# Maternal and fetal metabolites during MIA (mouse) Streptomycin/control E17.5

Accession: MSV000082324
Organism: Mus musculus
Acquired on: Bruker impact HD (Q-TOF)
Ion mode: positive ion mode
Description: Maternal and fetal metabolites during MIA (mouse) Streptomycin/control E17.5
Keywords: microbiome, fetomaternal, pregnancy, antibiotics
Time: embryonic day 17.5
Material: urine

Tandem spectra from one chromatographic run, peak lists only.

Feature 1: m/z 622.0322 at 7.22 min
mzs: [162.110, 206.155, 254.939, 290.006, 308.860, 324.918, 331.948, 378.822, 380.983, 389.037, 391.970, 438.185, 485.890, 528.914, 539.985, 544.096, 589.142, 600.777, 619.328, 619.411, 620.376, 622.026]
intensities: [9, 12, 14, 9, 9, 8, 14, 15, 11, 11, 8, 11, 10, 11, 10, 8, 9, 9, 10, 52, 10, 100]

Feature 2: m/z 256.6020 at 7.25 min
mzs: [98.989, 111.977, 119.022, 119.087, 120.088, 131.026, 134.977, 135.079, 143.002, 150.969, 156.981, 178.015, 199.065, 209.028, 225.020, 227.020, 228.032, 236.083, 245.095, 249.998, 253.071, 254.092]
intensities: [13, 15, 15, 29, 27, 16, 12, 100, 12, 14, 15, 14, 16, 24, 18, 16, 15, 12, 24, 15, 25, 17]

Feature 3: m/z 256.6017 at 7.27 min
mzs: [80.949, 108.089, 133.033, 135.083, 139.034, 169.053, 170.987, 177.030, 177.088, 178.056, 190.063, 195.043, 199.071, 213.003, 215.000, 219.025, 235.005, 236.086, 244.070, 245.087, 250.888, 254.097]
intensities: [12, 34, 14, 100, 12, 12, 32, 13, 11, 25, 15, 14, 56, 21, 12, 12, 13, 21, 12, 41, 13, 36]

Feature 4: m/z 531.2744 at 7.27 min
mzs: [104.060, 118.086, 119.085, 120.089, 129.055, 133.064, 230.123, 247.130, 263.061, 263.128, 264.129, 340.891, 353.992, 356.045, 397.194, 411.183, 415.218, 438.206, 446.506, 511.012, 520.510, 531.274]
intensities: [3, 8, 100, 8, 5, 11, 2, 2, 2, 7, 3, 2, 3, 3, 8, 5, 2, 4, 3, 2, 2, 27]

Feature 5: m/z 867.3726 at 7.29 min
mzs: [453.038, 453.167, 454.171, 455.170]
intensities: [2, 100, 21, 11]

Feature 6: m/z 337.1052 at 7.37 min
mzs: [89.121, 165.015, 204.931, 219.013, 220.059, 233.049, 233.981, 249.963, 261.780, 277.012, 277.192, 278.984, 306.911, 308.881, 315.125, 319.283, 321.287, 335.165, 335.210, 335.243, 335.367, 337.105]
intensities: [9, 5, 12, 6, 6, 6, 7, 8, 13, 11, 9, 9, 8, 11, 8, 6, 10, 8, 9, 12, 9, 100]

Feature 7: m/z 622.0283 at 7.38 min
mzs: [158.964, 226.979, 233.152, 246.902, 322.889, 333.951, 346.919, 356.906, 374.971, 393.969, 408.913, 456.005, 475.983, 477.988, 521.851, 540.021, 556.975, 558.006, 561.150, 563.042, 619.378, 622.028]
intensities: [8, 13, 10, 7, 5, 5, 6, 7, 6, 6, 6, 6, 9, 9, 6, 9, 7, 7, 6, 9, 11, 100]

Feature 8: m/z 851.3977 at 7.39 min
mzs: [163.015, 236.966, 248.915, 341.327, 359.880, 360.958, 411.945, 436.211, 437.104, 437.195, 438.195, 439.204, 520.893, 542.791, 583.962, 635.136, 635.351, 675.802, 675.974, 807.999, 809.002, 851.391]
intensities: [2, 2, 3, 2, 2, 2, 2, 2, 4, 100, 23, 8, 2, 2, 3, 2, 2, 3, 3, 31, 5, 3]

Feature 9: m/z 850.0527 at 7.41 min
mzs: [120.078, 182.971, 204.956, 208.876, 247.932, 291.946, 339.945, 353.205, 437.194, 438.171, 438.195, 445.928, 451.953, 599.985, 675.969, 695.886, 781.050, 807.931, 808.001, 809.012, 832.048, 850.047]
intensities: [9, 7, 8, 10, 7, 8, 9, 7, 92, 7, 14, 8, 7, 7, 13, 8, 8, 20, 100, 31, 9, 19]

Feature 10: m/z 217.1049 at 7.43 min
mzs: [80.950, 84.962, 155.956, 171.993, 174.988, 177.053, 188.030, 189.933, 194.021, 215.086, 217.104]
intensities: [6, 9, 8, 9, 6, 9, 11, 7, 14, 7, 100]

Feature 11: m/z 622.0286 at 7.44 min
mzs: [83.025, 131.044, 140.061, 180.134, 200.927, 206.924, 262.141, 285.124, 287.946, 331.957, 393.986, 422.933, 486.905, 491.871, 500.782, 515.878, 517.993, 541.002, 558.862, 592.336, 619.405, 622.031]
intensities: [7, 6, 8, 7, 8, 8, 7, 6, 7, 7, 8, 6, 8, 13, 6, 8, 7, 8, 6, 6, 13, 100]

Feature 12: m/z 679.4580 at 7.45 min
mzs: [80.949, 179.935, 280.895, 288.917, 317.947, 321.239, 384.281, 433.048, 437.976, 454.908, 496.779, 499.997, 565.963, 566.049, 571.020, 578.961, 587.485, 622.930, 637.026, 640.894, 677.412, 679.464]
intensities: [6, 4, 3, 8, 4, 4, 4, 4, 4, 4, 4, 3, 5, 4, 6, 6, 5, 4, 5, 5, 4, 100]

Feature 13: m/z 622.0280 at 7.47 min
mzs: [142.006, 207.131, 247.917, 272.907, 321.241, 357.017, 359.904, 362.907, 375.759, 391.977, 412.856, 434.797, 474.913, 498.812, 536.945, 540.009, 549.979, 558.029, 574.803, 582.769, 582.981, 622.027]
intensities: [6, 5, 4, 5, 7, 5, 5, 5, 5, 5, 6, 5, 6, 5, 5, 7, 6, 11, 5, 5, 6, 100]

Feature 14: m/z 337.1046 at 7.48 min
mzs: [81.867, 83.021, 123.048, 131.035, 139.040, 151.092, 158.964, 196.976, 211.133, 214.912, 231.054, 235.176, 250.944, 260.975, 275.114, 277.215, 292.911, 295.831, 312.961, 318.123, 335.214, 337.106]
intensities: [3, 6, 5, 4, 4, 6, 7, 3, 6, 3, 3, 4, 3, 4, 3, 3, 3, 3, 4, 3, 13, 100]

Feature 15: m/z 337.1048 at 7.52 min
mzs: [89.060, 119.085, 128.065, 140.064, 158.962, 165.091, 179.105, 209.071, 214.996, 221.120, 222.892, 248.990, 252.896, 256.065, 271.011, 272.094, 277.141, 294.000, 312.916, 314.953, 335.216, 337.104]
intensities: [3, 6, 2, 2, 3, 2, 2, 2, 2, 2, 3, 2, 2, 3, 2, 3, 3, 3, 2, 2, 4, 100]

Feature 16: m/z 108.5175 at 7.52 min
mzs: [86.984, 87.006, 96.008, 98.013]
intensities: [56, 100, 84, 19]

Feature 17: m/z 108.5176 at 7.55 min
mzs: [87.005, 96.008, 98.876, 99.016]
intensities: [100, 39, 14, 43]

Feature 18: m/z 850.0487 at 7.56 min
mzs: [83.009, 232.973, 293.194, 328.972, 386.998, 437.197, 438.200, 483.162, 518.835, 563.969, 598.316, 603.322, 611.405, 673.083, 675.978, 807.862, 807.918, 808.006, 809.001, 809.995, 833.749, 850.049]
intensities: [7, 6, 7, 6, 6, 100, 40, 6, 6, 11, 6, 8, 6, 6, 10, 6, 17, 88, 12, 6, 7, 52]

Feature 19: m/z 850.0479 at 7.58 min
mzs: [136.928, 164.961, 216.952, 233.980, 275.956, 282.911, 356.909, 388.728, 437.193, 438.193, 439.199, 543.967, 675.975, 676.971, 706.910, 715.073, 807.842, 808.002, 808.945, 809.013, 840.213, 850.060]
intensities: [6, 6, 6, 7, 5, 5, 6, 5, 85, 15, 9, 13, 16, 7, 5, 5, 6, 100, 7, 18, 14, 31]

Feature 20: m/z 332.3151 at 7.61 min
mzs: [80.948, 83.021, 118.994, 122.077, 124.083, 133.985, 135.006, 137.004, 159.015, 195.942, 197.032, 224.060, 230.983, 249.013, 270.132, 284.294, 285.122, 288.945, 290.940, 291.016, 314.078, 332.313]
intensities: [8, 14, 14, 13, 8, 10, 8, 12, 7, 12, 8, 7, 18, 12, 9, 8, 9, 21, 8, 9, 7, 100]

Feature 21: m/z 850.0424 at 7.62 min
mzs: [182.049, 265.800, 276.968, 299.929, 392.812, 437.190, 438.188, 484.847, 538.347, 563.956, 566.276, 576.885, 593.925, 655.976, 656.101, 675.974, 734.561, 787.035, 796.869, 808.001, 808.992, 850.042]
intensities: [7, 9, 6, 10, 5, 45, 9, 7, 6, 7, 7, 6, 6, 7, 6, 24, 14, 7, 6, 100, 10, 39]

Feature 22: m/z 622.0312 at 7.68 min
mzs: [226.917, 243.939, 271.983, 283.915, 286.990, 289.938, 356.960, 392.859, 398.893, 406.119, 413.863, 438.794, 438.894, 440.938, 487.441, 516.929, 521.478, 522.733, 557.047, 592.972, 619.245, 622.032]
intensities: [8, 6, 8, 7, 6, 6, 9, 6, 7, 9, 8, 7, 6, 9, 6, 7, 12, 9, 7, 6, 7, 100]

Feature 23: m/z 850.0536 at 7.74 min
mzs: [140.066, 175.985, 211.097, 328.003, 341.220, 359.934, 372.183, 388.819, 437.189, 451.946, 528.031, 543.958, 544.870, 592.979, 675.988, 700.861, 747.392, 776.144, 807.889, 808.006, 809.002, 850.058]
intensities: [7, 7, 8, 7, 8, 12, 8, 7, 13, 12, 7, 7, 8, 8, 22, 7, 7, 7, 7, 100, 22, 39]

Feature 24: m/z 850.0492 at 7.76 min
mzs: [173.996, 227.930, 312.900, 349.397, 359.920, 360.978, 404.896, 410.857, 435.187, 449.038, 459.218, 504.775, 517.955, 522.875, 523.790, 548.843, 675.974, 692.849, 807.996, 808.113, 809.001, 850.053]
intensities: [5, 5, 5, 7, 7, 8, 5, 5, 5, 6, 6, 8, 5, 8, 6, 6, 19, 5, 100, 6, 13, 48]

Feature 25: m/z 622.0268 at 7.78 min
mzs: [120.979, 182.028, 246.930, 287.952, 292.942, 294.967, 311.976, 312.851, 326.934, 329.951, 337.114, 344.924, 348.926, 351.956, 360.871, 396.979, 451.323, 472.464, 477.402, 527.152, 581.045, 622.023]
intensities: [7, 9, 7, 16, 11, 8, 9, 7, 9, 7, 10, 12, 7, 11, 8, 8, 7, 10, 8, 7, 10, 100]

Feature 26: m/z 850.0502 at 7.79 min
mzs: [180.927, 185.951, 186.081, 246.909, 249.908, 259.942, 303.002, 369.951, 520.989, 536.842, 563.963, 600.111, 638.735, 656.945, 675.983, 755.229, 807.695, 808.005, 809.013, 810.024, 829.422, 850.056]
intensities: [14, 8, 8, 10, 9, 10, 8, 8, 10, 8, 9, 9, 10, 10, 26, 8, 8, 100, 28, 15, 11, 58]

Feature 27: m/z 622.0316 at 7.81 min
mzs: [122.077, 167.942, 167.965, 192.917, 200.000, 245.941, 269.942, 273.333, 294.202, 338.028, 346.786, 356.960, 374.836, 388.221, 396.867, 410.204, 500.899, 541.009, 541.080, 558.016, 618.653, 622.030]
intensities: [11, 8, 8, 9, 9, 23, 12, 9, 8, 9, 8, 11, 7, 11, 10, 10, 8, 10, 9, 12, 7, 100]

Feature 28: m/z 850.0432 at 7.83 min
mzs: [158.969, 167.938, 245.944, 300.893, 348.805, 396.131, 444.928, 544.198, 546.950, 576.782, 598.583, 675.990, 676.976, 686.856, 693.989, 724.930, 726.657, 768.668, 807.929, 807.999, 809.014, 828.755]
intensities: [6, 6, 6, 8, 6, 6, 6, 7, 6, 6, 8, 22, 11, 7, 9, 8, 8, 7, 9, 100, 9, 6]

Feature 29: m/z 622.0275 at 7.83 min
mzs: [158.960, 229.957, 245.939, 250.852, 254.925, 263.955, 272.289, 301.012, 327.115, 331.976, 353.893, 353.951, 390.457, 390.968, 393.970, 444.737, 516.861, 539.974, 554.399, 596.785, 618.837, 622.033]
intensities: [12, 12, 21, 12, 11, 12, 10, 9, 9, 13, 9, 10, 12, 10, 21, 11, 12, 10, 18, 16, 9, 100]

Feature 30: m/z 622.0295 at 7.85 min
mzs: [165.019, 168.975, 224.933, 248.912, 336.999, 373.925, 393.967, 414.867, 415.964, 444.872, 445.021, 465.785, 475.990, 532.956, 546.869, 555.838, 561.658, 562.911, 576.875, 591.792, 619.372, 622.031]
intensities: [11, 10, 8, 8, 9, 11, 11, 10, 9, 11, 11, 8, 13, 9, 8, 9, 11, 12, 15, 8, 24, 100]

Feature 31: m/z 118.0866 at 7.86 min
mzs: [94.943, 118.086]
intensities: [7, 100]

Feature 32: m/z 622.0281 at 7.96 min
mzs: [83.017, 176.974, 206.967, 212.922, 267.943, 346.841, 370.967, 390.809, 390.859, 394.978, 419.164, 427.833, 476.941, 477.937, 484.127, 539.322, 540.015, 557.995, 560.829, 564.424, 581.002, 622.023]
intensities: [9, 7, 10, 9, 9, 8, 8, 6, 8, 7, 7, 6, 6, 7, 9, 6, 19, 6, 6, 6, 9, 100]

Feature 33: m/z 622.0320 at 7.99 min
mzs: [143.012, 203.061, 225.925, 242.934, 245.935, 246.242, 247.930, 269.941, 289.941, 353.158, 353.961, 391.978, 398.943, 406.833, 413.805, 435.943, 462.970, 475.991, 573.783, 598.053, 619.380, 622.023]
intensities: [7, 11, 9, 11, 9, 7, 7, 8, 8, 8, 7, 7, 10, 10, 9, 10, 7, 12, 7, 8, 9, 100]

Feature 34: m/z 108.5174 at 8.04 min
mzs: [77.999, 87.004, 98.024, 106.014]
intensities: [66, 66, 100, 49]

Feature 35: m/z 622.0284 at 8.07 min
mzs: [120.080, 158.965, 175.039, 185.955, 246.931, 264.815, 265.939, 269.012, 284.930, 298.849, 306.939, 367.274, 371.970, 410.882, 411.904, 449.044, 456.928, 459.848, 509.818, 540.004, 552.966, 622.030]
intensities: [5, 7, 4, 7, 5, 5, 4, 5, 5, 5, 5, 4, 4, 5, 5, 4, 4, 7, 4, 12, 4, 100]

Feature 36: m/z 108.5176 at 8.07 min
mzs: [87.004, 88.028, 96.008, 97.010, 97.026]
intensities: [66, 35, 100, 25, 19]

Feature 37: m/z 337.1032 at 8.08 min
mzs: [99.046, 158.963, 188.904, 224.976, 234.875, 235.132, 241.214, 251.920, 275.089, 279.063, 279.149, 286.886, 299.163, 309.897, 335.221, 335.268, 337.106]
intensities: [10, 8, 7, 9, 8, 9, 6, 12, 8, 9, 7, 16, 7, 6, 38, 13, 100]

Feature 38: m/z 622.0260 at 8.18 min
mzs: [122.084, 146.000, 202.980, 225.896, 289.016, 294.990, 300.217, 346.874, 354.867, 411.170, 413.966, 420.984, 455.994, 468.763, 481.807, 486.898, 489.766, 495.996, 524.918, 558.940, 596.798, 622.031]
intensities: [8, 8, 6, 8, 8, 7, 6, 7, 9, 6, 13, 10, 7, 6, 7, 8, 7, 6, 6, 6, 6, 100]

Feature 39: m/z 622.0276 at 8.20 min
mzs: [80.948, 184.070, 247.933, 266.878, 267.978, 272.003, 303.948, 308.977, 336.833, 408.801, 414.968, 445.383, 472.173, 476.885, 477.989, 486.339, 491.528, 498.734, 532.743, 540.015, 619.401, 622.030]
intensities: [6, 13, 10, 7, 8, 7, 6, 7, 6, 7, 9, 7, 7, 8, 8, 7, 7, 9, 7, 8, 11, 100]

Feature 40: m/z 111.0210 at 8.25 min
mzs: [79.020, 79.997, 87.003, 88.004, 88.958, 96.009, 97.011, 98.006, 99.132, 100.014, 106.018, 111.022]
intensities: [12, 16, 34, 64, 11, 15, 100, 14, 11, 34, 52, 18]

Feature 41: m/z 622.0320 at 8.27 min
mzs: [191.963, 266.922, 293.131, 376.826, 387.333, 393.985, 400.884, 403.838, 429.027, 430.950, 456.001, 475.989, 495.013, 522.787, 558.013, 559.015, 579.706, 618.946, 619.331, 619.381, 620.369, 622.024]
intensities: [6, 6, 6, 9, 8, 11, 8, 6, 7, 7, 9, 6, 6, 6, 10, 6, 8, 7, 7, 6, 6, 100]

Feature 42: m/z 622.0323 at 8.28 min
mzs: [229.919, 230.916, 244.930, 246.927, 248.978, 249.004, 314.994, 338.117, 349.869, 358.913, 368.844, 423.099, 425.030, 437.815, 439.367, 456.007, 461.428, 540.014, 609.411, 619.338, 620.368, 622.031]
intensities: [13, 10, 8, 8, 12, 12, 7, 9, 8, 8, 7, 8, 7, 8, 7, 8, 7, 11, 8, 7, 18, 100]

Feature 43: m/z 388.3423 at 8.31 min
mzs: [80.931, 80.949, 82.943, 129.091, 145.105, 156.907, 177.059, 251.235, 258.924, 285.897, 289.860, 300.988, 307.271, 317.933, 340.260, 341.022, 341.175, 344.928, 362.808, 365.906, 371.309, 388.344]
intensities: [3, 4, 4, 100, 4, 5, 4, 4, 4, 7, 6, 4, 4, 5, 3, 3, 6, 4, 3, 6, 4, 74]

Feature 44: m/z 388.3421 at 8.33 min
mzs: [98.034, 99.985, 129.091, 158.904, 213.032, 226.009, 248.114, 256.858, 295.875, 300.926, 306.888, 327.920, 328.280, 330.963, 357.919, 369.288, 388.339]
intensities: [4, 4, 100, 4, 3, 5, 6, 4, 7, 4, 4, 4, 7, 6, 4, 6, 67]

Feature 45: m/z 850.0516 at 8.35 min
mzs: [213.049, 226.083, 244.922, 255.131, 268.919, 282.863, 316.997, 368.858, 431.953, 448.512, 473.947, 563.893, 591.952, 618.909, 728.796, 728.857, 740.791, 807.888, 808.004, 808.999, 809.999, 850.056]
intensities: [8, 8, 5, 9, 6, 7, 7, 7, 13, 8, 5, 6, 6, 6, 6, 6, 7, 9, 100, 9, 10, 50]

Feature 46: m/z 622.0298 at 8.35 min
mzs: [81.064, 141.071, 185.953, 220.930, 254.924, 283.110, 287.955, 290.013, 337.244, 342.948, 378.925, 393.952, 415.968, 429.867, 456.000, 477.984, 540.003, 551.207, 617.960, 619.361, 620.361, 622.030]
intensities: [7, 8, 10, 7, 7, 8, 6, 7, 13, 8, 7, 10, 6, 7, 6, 13, 7, 7, 6, 71, 15, 100]

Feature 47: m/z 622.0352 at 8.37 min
mzs: [80.948, 143.000, 216.903, 233.001, 289.943, 357.201, 388.292, 393.982, 415.980, 436.994, 439.974, 440.441, 507.180, 531.328, 540.021, 563.027, 564.470, 580.878, 619.367, 620.330, 620.373, 622.031]
intensities: [7, 8, 7, 8, 10, 8, 7, 15, 9, 11, 8, 8, 9, 7, 10, 7, 9, 13, 67, 8, 31, 100]

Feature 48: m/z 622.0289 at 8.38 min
mzs: [243.943, 283.830, 287.944, 291.933, 362.837, 376.909, 390.897, 393.020, 399.915, 408.839, 418.909, 427.077, 455.989, 462.810, 475.994, 494.308, 510.776, 515.313, 558.017, 619.380, 620.366, 622.029]
intensities: [11, 12, 12, 14, 16, 15, 18, 12, 12, 12, 14, 16, 23, 12, 17, 19, 14, 16, 14, 30, 33, 100]

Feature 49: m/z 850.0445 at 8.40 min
mzs: [165.938, 175.988, 339.799, 348.975, 432.965, 578.912, 638.198, 673.006, 675.932, 675.983, 697.009, 708.547, 732.865, 744.682, 745.021, 807.807, 807.842, 807.940, 808.003, 808.478, 809.000, 850.049]
intensities: [8, 5, 7, 9, 6, 7, 6, 7, 7, 8, 6, 6, 6, 6, 5, 9, 10, 8, 100, 8, 20, 48]

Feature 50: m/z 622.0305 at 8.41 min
mzs: [203.865, 210.920, 231.908, 272.866, 290.928, 292.008, 300.151, 306.047, 308.873, 419.031, 478.953, 507.831, 515.572, 558.822, 560.787, 565.219, 577.945, 582.287, 583.982, 607.684, 619.375, 622.024]
intensities: [10, 10, 12, 13, 10, 9, 9, 9, 10, 10, 10, 10, 13, 9, 12, 10, 11, 13, 12, 10, 45, 100]

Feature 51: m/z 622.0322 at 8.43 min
mzs: [175.154, 188.006, 230.938, 291.019, 292.930, 294.192, 303.918, 310.316, 323.256, 338.295, 424.990, 433.773, 472.918, 504.894, 522.668, 540.034, 542.310, 542.891, 546.943, 579.222, 619.391, 622.030]
intensities: [10, 11, 11, 9, 12, 14, 10, 12, 10, 12, 10, 12, 10, 10, 10, 11, 12, 10, 15, 18, 33, 100]

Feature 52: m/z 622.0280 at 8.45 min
mzs: [252.055, 252.971, 267.941, 289.918, 320.932, 333.929, 349.967, 350.945, 387.260, 443.158, 472.174, 498.897, 523.099, 540.012, 546.746, 547.775, 565.112, 580.063, 599.089, 603.208, 619.358, 622.027]
intensities: [11, 11, 11, 15, 16, 12, 10, 11, 12, 10, 15, 11, 11, 15, 12, 15, 12, 13, 14, 11, 30, 100]

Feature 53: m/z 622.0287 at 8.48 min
mzs: [140.068, 144.991, 170.969, 175.034, 188.967, 204.873, 229.147, 263.950, 340.841, 386.838, 399.215, 404.837, 415.921, 444.865, 456.863, 477.975, 502.805, 557.953, 595.136, 619.362, 620.450, 622.028]
intensities: [7, 8, 11, 11, 10, 9, 8, 9, 9, 8, 8, 9, 9, 9, 10, 13, 7, 9, 8, 23, 10, 100]

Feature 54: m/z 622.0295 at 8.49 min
mzs: [241.168, 244.941, 287.943, 309.958, 332.943, 337.097, 371.987, 382.839, 393.965, 413.930, 455.805, 479.976, 480.213, 483.973, 559.049, 562.765, 573.347, 596.174, 619.361, 619.422, 620.377, 622.028]
intensities: [8, 9, 13, 10, 7, 7, 9, 8, 7, 8, 9, 7, 8, 8, 8, 8, 9, 8, 10, 9, 16, 100]

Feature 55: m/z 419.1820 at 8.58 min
mzs: [108.046, 109.103, 133.102, 158.928, 158.989, 167.035, 283.030, 285.113, 323.177, 336.942, 355.219, 360.824, 360.930, 365.962, 375.206, 378.867, 388.897, 391.894, 392.818, 396.067, 408.312, 419.182]
intensities: [11, 9, 8, 7, 8, 6, 11, 7, 6, 12, 6, 7, 7, 9, 10, 6, 8, 7, 11, 8, 10, 100]

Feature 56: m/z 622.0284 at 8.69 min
mzs: [137.062, 170.971, 243.928, 247.933, 287.329, 289.941, 291.932, 310.985, 398.788, 413.990, 441.007, 475.989, 477.966, 488.872, 505.106, 552.788, 567.560, 571.462, 573.341, 602.009, 619.366, 622.031]
intensities: [7, 9, 6, 6, 7, 7, 6, 6, 6, 10, 7, 7, 7, 9, 6, 7, 7, 9, 9, 6, 18, 100]

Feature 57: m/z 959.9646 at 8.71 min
mzs: [83.018, 186.075, 287.032, 407.916, 420.393, 466.930, 472.677, 544.165, 548.921, 561.503, 739.651, 782.645, 804.703, 829.174, 831.672, 869.465, 874.797, 882.923, 894.646, 956.261, 957.997, 959.964]
intensities: [9, 8, 9, 15, 13, 11, 8, 14, 9, 13, 9, 8, 16, 11, 8, 9, 9, 8, 10, 11, 12, 100]

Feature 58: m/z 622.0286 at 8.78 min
mzs: [80.948, 220.938, 264.905, 269.940, 289.951, 291.939, 301.129, 314.863, 326.818, 336.949, 383.381, 476.006, 508.896, 520.014, 520.750, 540.013, 561.159, 564.935, 574.412, 620.368, 620.412, 622.032]
intensities: [12, 9, 8, 10, 14, 9, 9, 8, 8, 8, 8, 13, 7, 9, 8, 21, 8, 8, 11, 7, 15, 100]

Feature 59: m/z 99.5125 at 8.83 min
mzs: [88.003, 88.024, 91.983, 96.010, 97.009]
intensities: [36, 32, 25, 47, 100]

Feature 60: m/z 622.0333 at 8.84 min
mzs: [137.988, 158.963, 166.913, 198.986, 204.967, 212.919, 212.972, 222.999, 224.964, 249.993, 269.937, 272.935, 287.948, 353.947, 371.814, 393.966, 416.795, 426.803, 432.769, 502.830, 560.896, 573.148]
intensities: [50, 59, 66, 43, 43, 64, 61, 73, 57, 43, 75, 77, 50, 45, 66, 100, 45, 59, 45, 68, 64, 55]

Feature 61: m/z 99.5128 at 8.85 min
mzs: [74.937, 87.005, 88.004, 90.948, 96.011, 97.007]
intensities: [52, 45, 55, 46, 93, 100]

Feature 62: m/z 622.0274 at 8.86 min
mzs: [158.965, 204.980, 247.905, 265.939, 269.938, 292.225, 306.342, 311.953, 329.966, 331.960, 332.798, 413.988, 415.995, 438.807, 462.753, 464.977, 549.864, 550.694, 565.539, 595.317, 619.362, 622.032]
intensities: [7, 7, 7, 8, 7, 7, 7, 16, 7, 10, 8, 10, 12, 8, 8, 9, 7, 7, 8, 8, 12, 100]

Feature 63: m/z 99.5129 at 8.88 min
mzs: [80.995, 87.002, 88.004, 88.025, 89.004, 90.937, 96.005, 97.009]
intensities: [45, 48, 100, 51, 60, 42, 51, 58]
